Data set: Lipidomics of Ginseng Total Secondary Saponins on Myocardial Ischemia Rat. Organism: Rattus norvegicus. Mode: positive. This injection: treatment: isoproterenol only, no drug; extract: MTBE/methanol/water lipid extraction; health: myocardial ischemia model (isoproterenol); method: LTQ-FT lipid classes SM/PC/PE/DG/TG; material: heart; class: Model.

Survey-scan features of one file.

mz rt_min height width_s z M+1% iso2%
811.758 16.20 1.4e4 8 - - -
883.714 16.23 2.9e4 10 - - -
857.699 16.23 1.4e4 7 - - -
888.801 16.25 2.3e5 11 1 58 15
862.785 16.25 1.9e5 10 1 66 17
836.769 16.25 7.5e4 9 1 68 23
810.754 16.25 2.4e4 7 - - -
948.750 16.25 2.0e4 11 - - -
914.817 16.26 5.1e4 13 - - -
928.822 16.26 3.1e4 17 - - -
909.730 16.26 2.4e4 12 - - -
893.756 16.28 2.2e4 10 - - -
884.717 16.29 1.9e4 11 - - -
884.807 16.31 1.5e4 18 - - -
701.493 16.32 4.2e4 27 - - -
947.746 16.32 2.8e4 16 - - -
931.772 16.32 1.7e4 17 - - -
910.821 16.34 3.5e4 10 1 86 -
680.514 16.36 4.7e4 28 - - -
936.836 16.36 1.5e4 4 - - -
932.756 16.39 1.0e4 4 - - -
793.598 16.48 4.7e4 15 1 39 -
897.730 16.49 9.5e4 7 1 60 -
881.756 16.51 9.6e4 19 1 59 -
871.715 16.51 6.6e4 11 - - -
855.741 16.51 4.8e4 8 - - -
851.788 16.55 9.6e5 13 - - -
928.832 16.55 1.5e5 12 1 74 -
902.777 16.55 6.7e4 14 - - -
438.400 16.55 6.4e4 13 - - -
824.770 16.58 3.8e5 12 1 54 -
876.800 16.60 2.8e6 12 1 66 20
902.816 16.60 2.0e6 11 1 60 19
850.785 16.60 1.7e6 13 - - -
852.791 16.60 3.4e5 12 1 22 -
438.902 16.60 5.9e4 10 - - -
907.773 16.60 5.5e4 13 - - -
451.408 16.60 4.5e4 10 - - -
903.781 16.61 6.2e4 13 - - -
923.746 16.64 6.3e4 17 - - -
